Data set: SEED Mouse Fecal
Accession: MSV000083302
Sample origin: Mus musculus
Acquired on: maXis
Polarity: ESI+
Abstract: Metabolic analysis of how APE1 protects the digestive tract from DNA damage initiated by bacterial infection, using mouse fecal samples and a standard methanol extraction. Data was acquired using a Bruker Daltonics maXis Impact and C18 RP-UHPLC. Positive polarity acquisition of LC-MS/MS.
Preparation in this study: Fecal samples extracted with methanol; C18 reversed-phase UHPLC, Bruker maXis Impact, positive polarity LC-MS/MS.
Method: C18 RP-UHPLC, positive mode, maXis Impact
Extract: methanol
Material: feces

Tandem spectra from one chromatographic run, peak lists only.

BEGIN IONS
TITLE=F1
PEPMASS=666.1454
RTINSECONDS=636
447.300 999
467.315 850
409.273 836
389.256 805
438.294 795
621.427 766
563.384 666
505.342 657
496.337 625
409.775 463
117.093 413
525.358 387
380.251 370
175.136 364
351.227 348
123.045 341
438.797 326
496.839 326
331.215 323
313.204 312
467.818 305
371.245 302
END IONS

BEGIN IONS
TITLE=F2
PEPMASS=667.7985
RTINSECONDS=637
667.798 999
447.301 15
438.293 15
467.316 14
409.274 14
621.430 12
389.259 12
505.343 12
496.340 10
380.251 9
563.384 9
117.094 8
525.358 7
496.840 6
351.232 6
467.821 6
123.045 6
554.379 5
409.775 5
331.217 5
END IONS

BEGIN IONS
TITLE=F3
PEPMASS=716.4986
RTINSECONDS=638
716.497 999
714.981 14
667.801 14
668.136 12
447.300 12
175.136 11
117.093 11
453.302 11
621.428 9
482.320 9
713.612 9
419.269 8
679.470 8
424.282 8
667.464 8
389.258 7
505.342 7
709.485 7
563.389 7
329.163 7
137.061 6
123.044 6
END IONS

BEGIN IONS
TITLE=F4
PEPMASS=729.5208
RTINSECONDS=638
726.498 999
475.314 976
504.337 937
505.343 909
563.382 888
447.301 853
621.426 852
438.295 830
679.472 828
726.159 804
117.094 803
389.255 783
409.275 760
446.290 738
123.046 727
405.255 685
255.125 666
181.087 661
380.251 630
727.637 618
467.319 594
417.270 554
END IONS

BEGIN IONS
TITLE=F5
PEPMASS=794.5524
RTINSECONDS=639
794.552 999
123.045 12
745.850 10
255.125 9
117.094 8
157.126 8
175.138 8
237.114 8
745.516 7
197.084 7
433.288 6
439.287 6
409.276 6
446.295 6
461.306 6
253.110 6
115.078 6
746.183 5
223.098 5
329.165 5
753.509 5
504.337 5
END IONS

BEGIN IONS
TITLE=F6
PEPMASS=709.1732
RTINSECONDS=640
424.282 999
453.302 914
482.325 854
438.298 703
409.277 666
706.740 633
395.262 601
496.342 591
447.302 582
511.346 550
667.469 531
477.314 502
117.095 499
706.483 496
467.318 487
482.825 468
366.237 465
540.366 441
431.288 434
667.804 425
389.260 396
511.847 396
END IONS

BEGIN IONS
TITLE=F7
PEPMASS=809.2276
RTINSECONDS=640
809.227 999
137.060 10
123.045 9
117.094 9
795.563 8
403.199 7
438.299 7
679.472 7
447.292 6
99.083 6
467.323 6
175.138 6
491.337 6
209.084 6
505.338 5
563.875 5
737.511 5
87.046 5
197.082 5
454.298 5
389.252 5
418.261 5
END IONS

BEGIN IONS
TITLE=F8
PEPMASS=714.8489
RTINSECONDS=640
453.300 999
667.803 970
438.297 814
447.301 811
667.467 791
395.260 738
621.432 737
679.474 731
668.137 680
419.271 676
117.094 661
467.317 655
424.281 655
175.137 642
709.484 593
511.344 571
123.045 560
505.343 555
540.365 538
380.256 512
482.321 511
237.116 496
END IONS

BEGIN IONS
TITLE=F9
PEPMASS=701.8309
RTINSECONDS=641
701.829 999
123.046 26
117.095 19
181.089 15
329.164 14
447.304 14
197.084 14
505.346 13
679.477 12
699.606 12
175.139 12
137.061 11
699.655 11
211.099 11
255.126 11
209.085 11
195.106 11
389.258 11
438.300 11
237.118 10
698.668 10
402.270 9
END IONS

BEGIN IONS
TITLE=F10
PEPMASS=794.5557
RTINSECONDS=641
794.556 999
123.046 9
255.127 7
425.274 7
117.094 6
175.138 6
END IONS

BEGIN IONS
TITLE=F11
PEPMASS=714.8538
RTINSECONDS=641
453.304 999
424.285 897
395.263 882
447.304 815
438.300 786
389.262 740
511.350 707
123.045 685
482.330 685
181.088 640
709.491 610
255.128 602
409.279 592
467.320 563
419.278 558
679.477 545
137.062 534
482.826 534
329.165 528
667.474 526
540.373 522
175.138 513
END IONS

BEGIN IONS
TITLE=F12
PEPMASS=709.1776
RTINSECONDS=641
706.744 999
447.306 858
453.305 835
424.284 805
706.993 730
482.328 716
438.304 616
467.322 596
419.275 530
117.095 510
389.265 504
395.262 503
197.084 499
380.256 498
366.240 498
409.277 475
123.046 458
175.138 449
329.166 448
424.787 442
511.348 429
540.376 418
END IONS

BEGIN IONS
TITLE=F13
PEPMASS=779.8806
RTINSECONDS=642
779.880 999
731.519 8
137.062 7
117.095 7
776.796 6
731.186 6
776.544 6
730.848 6
197.085 6
776.285 6
157.128 6
446.303 6
533.362 6
359.233 6
387.211 5
99.084 5
123.047 5
329.164 5
175.138 5
505.343 5
519.348 5
777.549 5
END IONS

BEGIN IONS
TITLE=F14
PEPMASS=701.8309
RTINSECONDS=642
701.831 999
460.315 12
117.095 11
679.482 11
447.308 10
467.322 10
518.355 10
329.169 10
489.336 9
255.127 9
123.046 9
197.086 8
431.292 8
433.289 8
137.062 8
505.351 8
699.619 8
175.138 8
665.464 8
621.439 8
373.248 8
380.258 7
END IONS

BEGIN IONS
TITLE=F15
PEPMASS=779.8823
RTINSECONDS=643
779.882 999
197.085 7
731.184 7
123.046 6
490.328 6
776.544 6
175.138 6
417.277 6
99.084 6
461.301 6
467.320 5
389.265 5
460.315 5
117.096 5
548.371 5
END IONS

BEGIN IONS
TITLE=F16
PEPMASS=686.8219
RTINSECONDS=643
686.820 999
329.166 29
123.047 25
679.481 21
438.303 19
409.278 19
117.096 19
447.308 19
467.324 19
197.085 17
389.262 17
255.128 15
505.353 15
621.440 15
181.090 15
563.395 14
137.063 14
253.113 14
496.346 13
237.118 13
380.259 11
175.139 11
END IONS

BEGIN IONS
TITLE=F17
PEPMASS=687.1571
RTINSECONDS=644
687.156 999
447.307 19
505.350 19
438.303 17
496.345 16
679.480 15
123.047 15
329.167 15
389.263 14
621.439 13
409.281 13
467.321 13
685.596 12
685.458 12
117.096 11
255.127 10
525.366 10
197.086 10
181.089 9
380.259 9
496.849 9
438.801 8
END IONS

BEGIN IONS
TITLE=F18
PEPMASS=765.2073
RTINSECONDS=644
765.207 999
762.771 9
716.508 9
123.046 9
762.526 8
763.021 8
621.442 8
679.480 6
117.095 6
197.087 6
137.063 6
716.844 6
496.345 6
175.139 6
403.205 5
763.522 5
271.124 5
99.085 5
END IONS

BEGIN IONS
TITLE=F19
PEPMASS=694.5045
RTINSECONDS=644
467.324 999
489.338 918
431.293 917
438.302 868
692.975 850
117.095 843
460.317 826
409.278 823
402.269 804
447.308 784
389.263 723
433.291 687
496.344 679
373.250 623
175.139 616
525.366 586
137.062 542
329.168 501
380.256 485
123.046 477
491.336 471
460.818 456
END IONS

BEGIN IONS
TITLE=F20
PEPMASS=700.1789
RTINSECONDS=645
123.047 999
697.664 874
409.280 854
389.262 835
375.247 824
467.325 820
447.305 809
460.315 797
431.290 781
438.304 780
433.293 774
402.273 770
563.395 767
679.482 765
329.168 728
621.437 706
496.349 637
209.086 624
489.331 620
117.095 613
525.366 597
137.063 595
END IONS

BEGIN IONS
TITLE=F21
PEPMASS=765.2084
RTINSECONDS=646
765.208 999
468.314 10
438.303 8
526.357 7
763.016 7
175.138 7
439.292 6
410.269 6
123.048 6
137.062 6
737.526 6
621.435 6
497.335 6
679.480 6
391.245 5
389.265 5
380.260 5
431.297 5
555.383 5
381.248 5
115.080 5
END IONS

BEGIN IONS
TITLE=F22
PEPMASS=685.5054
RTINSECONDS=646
682.472 999
409.279 798
447.308 786
467.324 730
682.220 714
438.302 656
505.352 653
621.438 587
389.264 587
679.480 531
496.345 514
563.398 459
682.720 456
681.969 446
117.096 434
525.367 426
380.259 415
123.047 402
438.801 349
496.848 343
467.827 315
351.239 309
END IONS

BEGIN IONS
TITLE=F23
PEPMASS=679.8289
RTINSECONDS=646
438.303 999
409.281 904
467.323 904
496.346 845
447.308 816
389.264 636
380.258 618
525.369 560
505.352 476
438.805 429
467.827 424
409.782 422
496.850 407
351.238 404
621.438 358
563.396 357
117.095 354
554.392 354
380.759 300
123.046 272
175.139 265
157.109 226
END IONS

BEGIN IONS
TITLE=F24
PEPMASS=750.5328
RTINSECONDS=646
750.532 999
701.831 20
702.165 19
123.047 11
329.168 10
117.096 10
701.498 9
181.090 8
137.062 8
209.086 8
737.530 8
197.085 8
475.316 7
447.304 7
255.131 7
403.210 7
563.391 7
679.482 7
233.185 7
467.326 7
115.081 6
702.507 6
END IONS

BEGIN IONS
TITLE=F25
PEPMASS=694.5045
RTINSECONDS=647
489.340 999
692.973 963
692.480 957
438.304 866
431.298 863
460.315 852
329.169 810
389.264 769
117.095 749
433.293 724
380.260 721
373.250 715
402.273 709
409.283 702
447.309 691
255.128 662
123.046 618
375.249 615
467.325 612
496.344 538
181.090 516
197.087 495
END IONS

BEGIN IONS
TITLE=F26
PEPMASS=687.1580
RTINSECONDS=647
687.157 999
438.303 14
679.483 14
447.306 14
467.325 13
496.346 13
621.440 12
380.261 12
389.265 11
409.281 11
505.354 10
117.095 10
467.826 9
525.368 8
554.389 7
563.396 7
438.806 7
409.783 6
175.139 6
351.238 6
680.491 6
313.210 6
END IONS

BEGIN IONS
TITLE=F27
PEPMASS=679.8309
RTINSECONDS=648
438.303 999
467.323 983
409.280 870
496.345 847
447.308 811
380.259 772
389.265 629
438.804 542
525.368 525
505.351 498
467.827 484
117.096 476
409.783 413
554.387 408
175.140 398
525.868 360
496.846 354
351.237 349
621.438 347
563.396 292
371.252 270
313.210 269
END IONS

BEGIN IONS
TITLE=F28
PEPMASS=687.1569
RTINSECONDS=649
687.156 999
438.302 15
679.481 15
409.280 14
447.307 13
496.345 11
389.264 11
467.324 11
621.440 10
380.258 10
563.396 9
505.350 9
685.466 9
525.368 7
438.803 7
351.235 7
117.096 6
409.783 6
496.848 6
467.829 6
371.254 5
123.046 5
END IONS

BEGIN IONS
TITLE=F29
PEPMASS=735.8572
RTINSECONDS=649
735.856 999
687.157 43
687.491 37
686.824 26
687.824 16
329.169 14
123.047 14
197.086 13
447.306 12
175.140 12
709.495 10
255.132 9
679.481 9
117.095 9
453.307 8
87.047 8
395.265 8
505.354 8
688.159 8
195.108 7
137.063 7
511.343 7
END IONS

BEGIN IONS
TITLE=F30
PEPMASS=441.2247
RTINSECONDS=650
123.047 999
237.117 689
197.085 630
255.130 554
193.090 477
181.091 453
209.085 453
137.063 445
195.106 424
251.137 415
183.070 341
235.138 333
179.073 298
221.122 295
439.242 295
121.066 280
177.095 267
295.160 243
223.101 243
307.157 224
311.159 197
253.114 192
END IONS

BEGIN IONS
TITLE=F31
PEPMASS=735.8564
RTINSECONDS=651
735.855 999
687.155 24
687.489 15
686.820 14
482.330 11
117.095 10
123.047 10
453.308 10
438.301 9
687.823 9
424.284 8
505.346 7
679.473 7
467.324 7
329.168 7
255.128 7
621.437 7
389.261 7
175.139 6
197.085 5
651.449 5
211.100 5
END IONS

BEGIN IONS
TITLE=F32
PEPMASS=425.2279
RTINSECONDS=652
123.047 999
193.089 647
237.118 592
181.090 469
195.105 398
423.245 388
295.162 356
179.075 338
293.144 333
235.136 320
423.212 311
137.063 294
255.130 293
177.095 279
197.087 276
179.111 269
267.128 265
425.222 254
221.121 249
223.103 249
251.134 249
351.190 241
END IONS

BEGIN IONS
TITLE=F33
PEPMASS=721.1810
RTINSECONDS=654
721.180 999
718.747 41
718.997 36
718.493 21
719.250 21
123.046 18
255.129 16
197.086 14
679.480 14
717.757 12
719.496 12
329.167 12
718.002 11
447.307 11
181.090 11
389.262 11
505.353 10
209.085 10
137.062 10
460.314 10
718.259 10
117.097 10
END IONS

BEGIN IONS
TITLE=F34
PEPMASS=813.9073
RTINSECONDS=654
813.907 999
123.046 11
197.085 8
237.119 8
811.453 7
255.128 7
117.096 7
810.557 7
195.105 7
454.298 7
811.720 6
389.259 6
811.550 6
311.155 6
186.129 5
181.090 5
211.104 5
157.126 5
769.527 5
223.101 5
483.319 5
END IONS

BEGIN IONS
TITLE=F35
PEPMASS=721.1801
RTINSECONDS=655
721.179 999
718.745 18
718.996 16
447.306 12
718.492 11
489.338 11
719.247 10
431.297 9
123.047 9
460.315 9
438.301 9
679.477 8
255.130 8
137.062 8
181.090 8
402.271 7
389.262 7
505.353 7
99.085 7
467.325 7
496.343 7
409.278 7
END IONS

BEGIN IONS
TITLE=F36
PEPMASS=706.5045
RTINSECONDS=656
706.503 999
467.326 20
123.046 18
197.085 18
409.280 18
329.168 16
255.130 16
447.308 15
389.262 15
181.089 15
563.391 15
117.095 15
380.258 14
621.439 13
686.818 13
438.299 13
137.062 13
687.158 12
237.118 12
271.123 12
193.091 11
525.369 11
END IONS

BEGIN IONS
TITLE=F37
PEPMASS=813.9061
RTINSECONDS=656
813.906 999
123.046 11
197.085 11
784.550 9
173.105 8
209.086 8
181.089 8
409.278 7
483.319 7
454.294 7
811.449 7
512.341 7
795.576 6
99.084 6
425.276 6
117.096 6
541.357 6
175.139 6
396.258 5
737.529 5
223.103 5
385.197 5
END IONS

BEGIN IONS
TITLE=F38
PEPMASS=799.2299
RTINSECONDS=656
799.231 999
123.046 10
255.128 8
409.279 8
197.086 7
750.533 6
447.306 6
577.391 6
117.095 6
181.091 6
750.192 5
438.302 5
209.086 5
157.129 5
461.299 5
795.559 5
432.282 5
211.101 5
606.409 5
END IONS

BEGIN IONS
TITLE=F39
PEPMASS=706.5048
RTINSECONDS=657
706.504 999
467.323 21
409.280 17
438.304 16
329.168 16
496.347 16
389.263 16
447.306 15
679.482 15
123.047 13
380.258 12
467.825 12
621.434 12
197.084 11
117.094 10
137.062 10
563.396 10
371.252 9
409.783 9
505.349 9
175.139 9
193.090 8
END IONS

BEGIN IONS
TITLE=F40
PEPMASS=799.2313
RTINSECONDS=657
799.231 999
467.320 8
175.139 7
123.047 7
548.369 6
447.306 6
795.569 6
577.395 6
490.328 6
99.085 6
461.308 6
197.084 5
181.088 5
784.218 5
490.828 5
END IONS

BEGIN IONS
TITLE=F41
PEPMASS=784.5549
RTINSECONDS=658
784.555 999
123.045 13
736.189 12
735.855 12
137.063 11
735.520 9
197.084 9
237.117 8
526.357 8
181.091 8
117.095 7
533.361 7
295.163 7
195.106 7
439.300 6
179.075 6
255.127 6
447.308 6
175.140 6
409.275 6
781.552 5
540.370 5
END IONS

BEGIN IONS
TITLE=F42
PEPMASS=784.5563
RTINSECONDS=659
784.555 999
123.047 11
735.855 9
181.090 8
468.313 7
497.337 7
255.128 7
403.208 6
211.102 6
439.290 6
137.061 6
369.201 6
99.085 6
209.086 6
446.298 6
737.522 5
526.354 5
447.307 5
482.331 5
425.227 5
721.178 5
409.278 5
END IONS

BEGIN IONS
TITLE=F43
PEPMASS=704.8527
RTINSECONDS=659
438.302 999
467.324 830
409.280 776
496.346 764
447.309 739
679.478 691
505.352 654
525.365 590
389.264 552
563.395 524
621.442 520
380.258 471
123.047 453
175.140 448
438.803 436
467.827 413
117.096 409
351.237 368
197.086 357
137.062 355
554.389 355
329.168 349
END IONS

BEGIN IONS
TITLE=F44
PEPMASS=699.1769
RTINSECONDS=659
409.279 999
438.301 970
467.323 861
696.730 812
696.982 773
496.345 762
697.234 578
447.307 499
389.265 493
525.366 486
438.802 438
695.991 432
380.260 429
505.352 429
696.482 426
554.387 417
496.845 414
679.485 388
525.868 384
123.047 353
409.781 346
117.095 344
END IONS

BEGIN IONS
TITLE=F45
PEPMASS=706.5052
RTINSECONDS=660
706.505 999
467.324 17
438.302 15
447.310 14
409.279 13
389.264 12
679.484 12
505.351 11
496.346 11
621.438 10
525.368 10
380.258 9
563.393 9
438.803 7
117.096 7
525.870 7
409.781 6
496.846 6
467.825 6
554.390 5
351.238 5
186.130 5
END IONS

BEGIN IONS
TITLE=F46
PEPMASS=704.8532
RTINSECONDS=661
467.324 999
438.302 895
447.307 864
496.344 834
389.265 785
409.280 758
679.481 738
505.350 731
621.438 600
380.261 586
525.366 566
554.391 519
438.806 472
563.390 468
467.826 449
496.847 428
351.235 401
186.131 378
409.783 347
117.096 332
380.760 316
175.139 310
END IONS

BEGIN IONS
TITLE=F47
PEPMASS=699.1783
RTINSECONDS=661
438.302 999
467.324 879
409.279 851
496.346 828
447.308 737
389.264 733
525.369 691
380.258 580
696.728 496
467.825 474
438.805 468
696.484 467
505.350 446
525.869 416
351.235 391
117.096 383
563.396 378
696.980 345
175.140 345
679.483 342
554.388 329
496.847 315
END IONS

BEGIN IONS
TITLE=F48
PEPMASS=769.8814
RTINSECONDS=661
769.880 999
721.180 16
721.515 12
720.850 11
117.096 9
123.046 8
721.853 7
467.322 7
181.090 7
766.524 7
504.344 6
157.129 6
195.106 6
417.281 6
706.175 6
563.394 6
197.086 6
496.344 6
446.297 5
505.350 5
253.115 5
706.503 5
END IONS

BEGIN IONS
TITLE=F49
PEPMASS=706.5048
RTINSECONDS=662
706.505 999
467.325 15
409.280 14
438.301 13
447.308 13
496.347 13
389.264 11
679.484 9
380.260 9
525.370 9
496.846 9
563.394 9
505.351 8
621.440 8
467.829 7
409.784 6
525.868 6
438.804 6
554.388 5
351.236 5
117.096 5
175.140 5
END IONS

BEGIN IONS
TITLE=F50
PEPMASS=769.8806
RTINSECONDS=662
769.880 999
123.046 9
737.525 8
504.343 8
721.513 8
721.180 8
475.320 7
388.255 7
679.480 7
237.118 6
446.302 6
447.309 6
197.087 6
533.366 6
117.096 6
505.354 5
496.347 5
583.414 5
END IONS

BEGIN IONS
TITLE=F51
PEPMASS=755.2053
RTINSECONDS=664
755.204 999
706.503 55
706.838 46
706.169 33
123.046 18
707.174 17
255.130 11
237.119 10
197.086 10
453.307 9
209.086 9
511.348 9
395.262 9
329.170 8
193.091 8
679.482 8
223.100 8
175.139 7
389.266 7
181.089 7
409.282 7
271.124 7
END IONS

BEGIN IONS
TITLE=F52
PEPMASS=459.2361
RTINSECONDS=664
123.047 999
137.062 566
255.128 544
183.070 452
193.089 384
237.117 351
197.085 326
181.091 312
269.148 312
457.362 266
251.138 236
195.106 234
329.171 224
121.066 218
211.102 209
457.257 205
253.112 204
253.150 196
165.058 173
179.075 172
138.068 157
164.086 153
END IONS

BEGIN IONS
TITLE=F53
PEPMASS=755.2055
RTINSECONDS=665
755.205 999
706.505 25
706.836 24
706.172 18
707.174 12
123.047 10
496.343 8
482.330 8
117.095 7
175.141 7
409.281 7
707.509 7
395.265 7
453.312 6
424.288 6
569.395 6
137.063 6
197.086 6
540.375 6
237.119 6
438.302 6
447.310 5
END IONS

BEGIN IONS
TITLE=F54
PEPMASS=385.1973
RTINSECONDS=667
255.129 999
123.046 941
183.070 589
197.085 420
181.090 374
137.064 367
179.074 344
237.118 341
253.115 219
121.068 210
195.108 203
223.103 177
165.057 158
383.224 151
385.197 148
251.135 140
164.085 132
179.111 131
221.122 125
295.164 118
163.081 111
209.083 108
END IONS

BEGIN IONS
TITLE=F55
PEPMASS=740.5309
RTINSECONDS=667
740.530 999
123.047 32
197.085 24
329.169 23
255.132 22
209.085 22
737.524 20
181.090 19
193.091 18
237.118 16
137.063 15
195.106 14
253.113 14
409.276 14
325.173 13
403.207 13
389.269 12
460.315 12
425.231 12
265.114 11
221.124 11
621.444 10
END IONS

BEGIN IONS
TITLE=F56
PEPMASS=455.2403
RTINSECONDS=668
123.046 999
209.087 680
237.119 507
255.128 488
181.091 441
455.240 416
193.089 396
195.105 360
137.062 349
121.067 348
251.134 309
267.131 307
165.057 299
197.086 297
453.222 287
207.106 278
223.104 266
253.115 250
177.096 247
183.069 231
179.111 230
295.163 228
END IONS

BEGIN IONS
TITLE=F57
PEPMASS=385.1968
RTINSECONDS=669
255.130 999
123.046 750
181.091 518
183.071 403
121.067 329
197.086 243
195.107 233
179.074 231
237.117 221
137.062 204
223.103 153
179.111 152
253.151 140
253.112 140
209.084 128
235.139 118
256.133 116
125.024 101
383.215 100
385.200 99
139.078 97
193.091 97
END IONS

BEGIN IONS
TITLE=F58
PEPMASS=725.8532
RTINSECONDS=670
725.853 999
685.459 54
722.247 28
467.324 22
722.504 19
123.047 19
438.302 19
686.461 18
722.754 18
525.369 17
409.283 16
137.062 15
496.345 15
197.086 13
329.168 12
255.130 12
389.263 11
181.090 11
175.140 11
447.310 10
679.482 10
195.108 10
END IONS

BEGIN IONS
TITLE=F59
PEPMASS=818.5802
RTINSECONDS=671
818.579 999
123.046 11
181.089 10
197.086 10
403.208 8
255.129 8
769.888 8
195.106 8
237.119 7
251.134 7
209.085 7
387.214 7
137.061 6
329.169 6
325.173 6
253.118 6
267.127 6
311.158 6
606.420 6
443.241 6
815.432 6
496.349 6
END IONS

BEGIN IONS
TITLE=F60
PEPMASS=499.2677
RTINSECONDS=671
123.046 999
137.063 650
181.090 638
255.130 518
195.105 437
209.087 437
237.120 402
497.285 349
121.067 326
499.267 311
235.138 310
223.102 283
197.086 280
295.162 273
177.095 261
267.128 259
193.090 254
253.112 244
253.149 244
165.059 243
293.181 243
251.135 242
END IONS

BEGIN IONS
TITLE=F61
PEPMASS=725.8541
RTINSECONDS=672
725.853 999
685.457 31
467.325 15
409.280 15
686.464 15
438.304 13
496.344 13
679.484 12
447.310 12
123.046 11
722.750 11
722.250 10
505.352 10
438.807 10
380.258 10
525.365 10
722.498 9
563.395 9
313.210 8
197.086 8
117.096 7
496.849 7
END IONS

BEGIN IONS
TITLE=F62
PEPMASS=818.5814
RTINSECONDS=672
818.581 999
255.128 11
197.086 8
123.046 8
137.063 7
253.116 7
621.439 7
525.367 7
195.105 7
223.103 6
438.305 6
157.128 6
490.334 6
455.238 6
311.158 6
329.166 6
181.091 6
403.206 6
461.305 6
403.264 6
399.212 5
409.276 5
END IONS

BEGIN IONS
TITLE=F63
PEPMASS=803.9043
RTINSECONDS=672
803.904 999
255.132 13
755.204 13
802.065 13
197.085 11
443.242 10
123.046 9
755.536 9
801.812 9
754.866 8
403.207 7
209.086 7
181.089 7
237.118 7
387.207 7
195.105 7
251.135 6
385.190 6
329.167 6
801.418 6
801.566 6
554.387 6
END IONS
